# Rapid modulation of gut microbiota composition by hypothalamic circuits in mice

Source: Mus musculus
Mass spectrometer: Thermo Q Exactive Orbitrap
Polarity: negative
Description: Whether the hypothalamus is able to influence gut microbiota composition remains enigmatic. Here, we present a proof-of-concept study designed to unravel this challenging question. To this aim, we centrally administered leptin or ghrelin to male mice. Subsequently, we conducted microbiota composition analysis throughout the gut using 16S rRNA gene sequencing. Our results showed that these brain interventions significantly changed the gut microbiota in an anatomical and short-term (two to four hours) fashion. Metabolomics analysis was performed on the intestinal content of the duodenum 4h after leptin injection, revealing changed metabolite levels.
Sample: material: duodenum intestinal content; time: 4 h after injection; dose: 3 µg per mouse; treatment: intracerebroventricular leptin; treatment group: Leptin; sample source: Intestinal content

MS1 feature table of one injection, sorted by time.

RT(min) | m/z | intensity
8.64 | 296.617 | 6.1e5
8.64 | 68.996 | 5.0e5
8.64 | 224.024 | 4.0e5
8.64 | 190.929 | 2.0e5
8.64 | 464.236 | 1.9e5
8.64 | 66.010 | 1.4e5
8.64 | 90.995 | 1.1e5
8.64 | 121.031 | 8.9e4
8.64 | 138.021 | 8.5e4
8.64 | 124.956 | 8.2e4
8.64 | 273.020 | 7.4e4
8.64 | 96.010 | 7.3e4
8.64 | 84.991 | 6.0e4
8.64 | 229.938 | 5.8e4
8.64 | 109.042 | 5.4e4
8.64 | 131.073 | 5.4e4
8.64 | 124.042 | 4.1e4
8.64 | 158.058 | 3.9e4
8.70 | 468.282 | 5.9e5
8.70 | 387.225 | 4.9e5
8.70 | 578.246 | 4.1e5
8.70 | 132.993 | 3.7e5
8.70 | 293.150 | 3.0e5
8.70 | 391.199 | 2.8e5
8.70 | 496.273 | 2.6e5
8.70 | 80.966 | 2.2e5
8.70 | 513.304 | 1.4e5
8.70 | 289.617 | 1.4e5
8.70 | 320.162 | 1.2e5
8.70 | 122.026 | 5.7e4
8.70 | 91.022 | 5.7e4
8.70 | 90.986 | 4.3e4
8.75 | 352.165 | 7.4e5
8.75 | 237.101 | 6.6e5
8.75 | 343.199 | 5.9e5
8.75 | 135.033 | 3.2e5
8.75 | 298.177 | 1.8e5
8.75 | 239.098 | 1.8e5
8.75 | 124.016 | 1.7e5
8.75 | 443.251 | 1.6e5
8.75 | 310.177 | 1.5e5
8.80 | 233.097 | 5.3e5
8.80 | 379.175 | 3.2e5
8.80 | 134.001 | 6.6e4
8.80 | 91.019 | 5.7e4
8.86 | 358.199 | 6.8e5
8.86 | 393.191 | 5.8e5
8.86 | 192.034 | 5.5e5
8.86 | 271.085 | 5.5e5
8.86 | 453.212 | 4.8e5
8.86 | 498.292 | 4.7e5
8.86 | 602.302 | 3.9e5
8.86 | 304.134 | 3.0e5
8.86 | 413.241 | 2.9e5
8.86 | 340.110 | 2.4e5
8.86 | 244.119 | 1.7e5
8.86 | 472.278 | 1.6e5
8.86 | 427.160 | 1.4e5
8.86 | 394.175 | 1.1e5
8.86 | 176.044 | 1.0e5
8.86 | 478.243 | 9.8e4
8.86 | 230.007 | 8.9e4
8.86 | 204.031 | 7.4e4
8.86 | 137.026 | 6.0e4
8.86 | 112.989 | 5.7e4
8.91 | 229.998 | 6.5e5
8.91 | 68.996 | 4.6e5
8.91 | 423.202 | 4.6e5
8.91 | 266.088 | 4.1e5
8.91 | 227.078 | 3.4e5
8.91 | 386.149 | 3.2e5
8.91 | 228.000 | 3.0e5
8.91 | 425.163 | 2.9e5
8.91 | 211.002 | 2.9e5
8.91 | 389.187 | 2.9e5
8.91 | 228.011 | 2.6e5
8.91 | 508.254 | 2.0e5
8.91 | 245.007 | 1.7e5
8.91 | 425.199 | 1.7e5
8.91 | 174.047 | 1.5e5
8.91 | 516.304 | 1.1e5
8.91 | 212.999 | 1.0e5
8.91 | 242.078 | 9.6e4
8.91 | 162.984 | 7.0e4
8.91 | 792.534 | 6.2e4
8.91 | 183.005 | 5.8e4
8.91 | 247.004 | 5.6e4
8.91 | 226.013 | 5.6e4
8.97 | 272.161 | 5.7e5
8.97 | 308.138 | 5.4e5
8.97 | 194.014 | 2.0e5
8.97 | 187.110 | 1.8e5
8.97 | 657.326 | 1.8e5
8.97 | 429.236 | 1.8e5
8.97 | 473.262 | 1.2e5
8.97 | 141.925 | 5.0e4
9.02 | 467.228 | 5.0e5
9.02 | 295.609 | 4.4e5
9.02 | 431.251 | 4.3e5
9.02 | 428.252 | 3.7e5
9.02 | 464.228 | 2.2e5
9.02 | 469.225 | 2.0e5
9.02 | 362.139 | 1.7e5
9.02 | 411.148 | 1.2e5
9.02 | 290.099 | 9.6e4
9.02 | 138.032 | 4.9e4
9.02 | 173.058 | 4.6e4
9.08 | 538.314 | 5.3e5
9.08 | 301.096 | 3.5e5
9.08 | 384.137 | 3.5e5
9.08 | 348.160 | 3.5e5
9.08 | 515.287 | 3.0e5
9.08 | 458.262 | 2.1e5
9.08 | 80.972 | 2.0e5
9.08 | 386.134 | 1.3e5
9.08 | 661.277 | 1.0e5
9.08 | 417.192 | 9.9e4
9.13 | 338.149 | 4.1e5
9.13 | 302.172 | 3.8e5
9.13 | 381.215 | 3.6e5
9.13 | 484.277 | 3.3e5
9.13 | 288.975 | 3.2e5
9.13 | 80.978 | 2.7e5
9.13 | 91.028 | 2.2e5
9.13 | 217.120 | 1.7e5
9.13 | 356.158 | 1.4e5
9.13 | 284.091 | 1.1e5
9.13 | 248.114 | 1.1e5
9.13 | 125.930 | 9.3e4
9.13 | 188.057 | 7.2e4
9.18 | 275.054 | 6.7e5
9.18 | 221.903 | 3.5e5
9.18 | 500.272 | 3.0e5
9.18 | 154.059 | 3.0e5
9.18 | 134.896 | 2.7e5
9.18 | 190.035 | 2.6e5
9.18 | 401.204 | 2.1e5
9.18 | 284.162 | 2.0e5
9.18 | 207.837 | 1.3e5
9.18 | 320.138 | 9.6e4
9.18 | 455.174 | 8.8e4
9.29 | 146.083 | 7.2e5
9.29 | 108.921 | 6.9e5
9.29 | 106.924 | 6.2e5
9.29 | 301.982 | 6.0e5
9.29 | 246.982 | 5.5e5
9.29 | 303.980 | 5.5e5
9.29 | 462.989 | 5.5e5
9.29 | 329.483 | 4.8e5
9.29 | 91.967 | 3.6e5
9.29 | 127.945 | 3.5e5
9.29 | 354.986 | 2.4e5
9.29 | 178.951 | 2.1e5
9.29 | 331.480 | 2.0e5
9.29 | 217.019 | 1.7e5
9.29 | 466.983 | 1.7e5
9.29 | 515.992 | 1.6e5
9.29 | 176.953 | 1.6e5
9.29 | 355.985 | 1.5e5
9.29 | 407.988 | 1.4e5
9.29 | 180.948 | 8.4e4
9.29 | 352.989 | 7.9e4
9.29 | 166.065 | 7.0e4
9.29 | 164.013 | 6.9e4
9.34 | 74.940 | 6.9e5
9.34 | 250.976 | 6.0e5
9.34 | 464.986 | 4.8e5
9.34 | 199.971 | 4.8e5
9.34 | 460.992 | 4.3e5
9.34 | 330.481 | 3.9e5
9.34 | 356.983 | 3.8e5
9.34 | 328.484 | 3.6e5
9.34 | 299.986 | 3.6e5
9.34 | 305.977 | 2.9e5
9.34 | 90.981 | 2.4e5
9.34 | 409.986 | 2.3e5
9.34 | 110.918 | 2.0e5
9.34 | 458.995 | 2.0e5
9.34 | 327.486 | 1.9e5
9.34 | 252.974 | 1.9e5
9.34 | 146.968 | 1.3e5
9.34 | 358.980 | 1.3e5
9.34 | 411.983 | 1.3e5
9.34 | 84.977 | 1.2e5
9.34 | 517.989 | 1.2e5
9.34 | 94.926 | 1.2e5
9.34 | 389.247 | 1.1e5
9.34 | 519.986 | 1.1e5
9.34 | 199.020 | 6.7e4
9.34 | 302.066 | 5.8e4
9.40 | 352.165 | 8.0e5
9.40 | 220.963 | 7.7e5
9.40 | 338.149 | 4.6e5
9.40 | 354.162 | 2.9e5
9.40 | 295.106 | 2.5e5
9.40 | 92.929 | 2.1e5
9.40 | 153.870 | 2.1e5
9.40 | 200.956 | 1.9e5
9.40 | 155.867 | 1.7e5
9.40 | 197.023 | 1.6e5
9.40 | 350.149 | 1.1e5
9.40 | 136.893 | 7.6e4
9.40 | 313.097 | 7.1e4
9.40 | 202.953 | 7.0e4
9.45 | 259.816 | 8.3e5
9.45 | 258.109 | 7.4e5
9.45 | 223.086 | 6.8e5
9.45 | 201.803 | 6.2e5
9.45 | 209.067 | 6.0e5
9.45 | 134.866 | 5.8e5
9.45 | 411.183 | 4.2e5
9.45 | 193.816 | 3.0e5
9.45 | 294.086 | 2.8e5
9.45 | 225.083 | 2.3e5
9.45 | 355.199 | 2.0e5
9.45 | 162.833 | 1.7e5
9.45 | 314.172 | 1.7e5
9.45 | 453.212 | 1.2e5
9.45 | 494.238 | 1.0e5
9.45 | 255.072 | 9.2e4
9.45 | 422.192 | 7.1e4
9.45 | 260.816 | 7.0e4
9.45 | 138.861 | 6.9e4
9.45 | 361.091 | 6.1e4
9.45 | 118.006 | 6.0e4
9.45 | 157.038 | 4.8e4
9.45 | 209.834 | 4.4e4
9.51 | 289.069 | 8.4e5
9.51 | 221.903 | 7.8e5
9.51 | 375.171 | 6.7e5
9.51 | 86.000 | 4.8e5
9.51 | 155.000 | 4.5e5
9.51 | 459.246 | 4.1e5
9.51 | 257.070 | 3.7e5
9.51 | 444.246 | 3.5e5
9.51 | 208.986 | 3.1e5
9.51 | 83.026 | 2.8e5
9.51 | 415.220 | 2.8e5
9.51 | 272.062 | 2.7e5
9.51 | 223.900 | 2.3e5
9.51 | 211.002 | 2.3e5
9.51 | 135.972 | 2.3e5
9.51 | 191.021 | 2.3e5
9.51 | 169.052 | 2.1e5
9.51 | 147.031 | 2.0e5
9.51 | 267.111 | 1.9e5
9.51 | 279.098 | 1.5e5
9.51 | 205.840 | 1.4e5
9.51 | 84.991 | 8.4e4
9.51 | 425.198 | 7.2e4
9.51 | 82.947 | 7.2e4
9.51 | 96.970 | 7.0e4
9.51 | 205.036 | 4.8e4
9.51 | 73.971 | 3.6e4
9.56 | 330.167 | 4.9e5
9.56 | 68.996 | 4.8e5
9.56 | 132.993 | 3.5e5
9.56 | 129.021 | 3.4e5
9.56 | 90.981 | 3.1e5
9.56 | 136.864 | 2.9e5
9.56 | 328.188 | 1.1e5
9.56 | 399.225 | 1.1e5
9.56 | 144.993 | 1.0e5
9.56 | 277.119 | 9.3e4
9.56 | 177.914 | 9.3e4
9.56 | 96.010 | 9.1e4
9.56 | 132.974 | 8.8e4
9.56 | 103.005 | 8.1e4
9.56 | 133.024 | 8.0e4
9.56 | 162.984 | 7.8e4
9.56 | 125.874 | 7.5e4
9.56 | 325.041 | 5.0e4
9.61 | 130.958 | 8.1e5
9.61 | 71.014 | 5.0e5
9.61 | 254.015 | 4.7e5
9.61 | 82.955 | 4.2e5
9.61 | 290.118 | 4.2e5
9.61 | 320.129 | 2.9e5
9.61 | 414.236 | 2.7e5
9.61 | 172.959 | 2.6e5
9.61 | 170.872 | 2.0e5
9.61 | 255.058 | 1.9e5
9.61 | 84.952 | 1.8e5
9.61 | 210.984 | 1.7e5
9.61 | 130.931 | 1.6e5
9.61 | 113.990 | 1.4e5
9.61 | 230.999 | 1.3e5
9.61 | 178.978 | 1.3e5
9.61 | 480.222 | 1.3e5
9.61 | 347.139 | 1.2e5
9.61 | 496.199 | 9.9e4
9.61 | 88.989 | 9.6e4
9.61 | 500.272 | 8.6e4
9.61 | 118.905 | 8.4e4
9.61 | 107.995 | 6.8e4
9.61 | 157.977 | 6.5e4
9.61 | 486.256 | 5.7e4
9.61 | 149.992 | 5.0e4
9.67 | 642.348 | 4.3e5
9.67 | 386.168 | 1.6e5
9.67 | 585.325 | 9.2e4
9.67 | 133.058 | 6.8e4
9.67 | 161.877 | 4.7e4
9.72 | 334.144 | 7.4e5
9.72 | 150.024 | 5.9e5
9.72 | 470.262 | 5.6e5
9.72 | 357.214 | 3.4e5
9.72 | 370.121 | 3.0e5
9.72 | 294.123 | 2.3e5
9.72 | 512.268 | 2.3e5
9.72 | 393.191 | 1.9e5
9.72 | 463.186 | 1.7e5
9.72 | 296.119 | 9.9e4
9.72 | 457.230 | 9.3e4
9.72 | 270.145 | 7.7e4
9.78 | 219.081 | 8.4e5
9.78 | 189.859 | 6.7e5
9.78 | 253.096 | 5.4e5
9.78 | 287.080 | 4.2e5
9.78 | 545.292 | 3.2e5
9.78 | 395.170 | 3.1e5
9.78 | 387.167 | 2.3e5
9.78 | 368.160 | 2.0e5
9.78 | 456.246 | 1.3e5
9.78 | 488.272 | 1.2e5
9.78 | 502.251 | 1.1e5
9.78 | 191.856 | 1.0e5
9.78 | 159.880 | 1.0e5
9.78 | 98.950 | 9.9e4
9.78 | 146.940 | 9.7e4
9.83 | 259.130 | 8.1e5
9.83 | 201.803 | 5.4e5
9.83 | 341.183 | 4.5e5
9.83 | 219.846 | 3.9e5
9.83 | 292.130 | 3.4e5
9.83 | 212.024 | 3.0e5
9.83 | 256.822 | 2.7e5
9.83 | 445.230 | 2.3e5
9.83 | 261.813 | 1.5e5
9.83 | 474.257 | 8.6e4
9.83 | 428.251 | 6.6e4
9.83 | 183.005 | 5.4e4
9.83 | 136.035 | 5.0e4
9.83 | 124.042 | 4.6e4
9.89 | 113.026 | 6.7e5
9.89 | 71.014 | 6.4e5
9.89 | 143.036 | 6.1e5
9.89 | 101.025 | 5.5e5
9.89 | 324.133 | 3.9e5
9.89 | 133.010 | 3.5e5
9.89 | 131.036 | 3.4e5
9.89 | 313.053 | 2.3e5
9.89 | 405.181 | 1.6e5
9.89 | 326.130 | 1.1e5
9.89 | 85.030 | 9.4e4
9.89 | 472.184 | 9.1e4
9.89 | 206.050 | 8.7e4
9.89 | 413.204 | 6.7e4
9.89 | 206.104 | 6.2e4
9.89 | 529.298 | 6.0e4
9.89 | 237.026 | 5.1e4
9.89 | 276.056 | 4.4e4
9.94 | 190.095 | 6.7e5
9.94 | 226.072 | 5.6e5
9.94 | 329.183 | 5.0e5
9.94 | 332.183 | 3.5e5
9.94 | 80.978 | 3.2e5
9.94 | 365.159 | 2.9e5
9.94 | 412.220 | 2.7e5
9.94 | 401.204 | 2.6e5
9.94 | 149.047 | 2.6e5
9.94 | 73.030 | 1.9e5
9.94 | 83.976 | 1.9e5
9.94 | 358.117 | 1.9e5
9.94 | 394.162 | 1.8e5
9.94 | 391.166 | 1.7e5
9.94 | 387.188 | 1.7e5
9.94 | 248.054 | 1.5e5
9.94 | 219.969 | 1.3e5
9.94 | 417.236 | 1.2e5
9.94 | 238.021 | 1.1e5
9.94 | 84.977 | 9.0e4
9.94 | 553.298 | 8.8e4
9.94 | 116.008 | 7.9e4
9.94 | 63.993 | 5.5e4
9.94 | 342.167 | 4.8e4
9.99 | 386.204 | 5.3e5
9.99 | 359.194 | 3.2e5
9.99 | 90.980 | 3.0e5
9.99 | 302.073 | 1.6e5
9.99 | 517.241 | 1.4e5
9.99 | 430.231 | 1.4e5
9.99 | 239.077 | 1.2e5
9.99 | 187.098 | 7.5e4
9.99 | 427.142 | 7.4e4
9.99 | 96.961 | 7.1e4
9.99 | 302.118 | 7.0e4
9.99 | 329.147 | 6.8e4
9.99 | 115.041 | 6.5e4
10.04 | 154.047 | 5.7e5
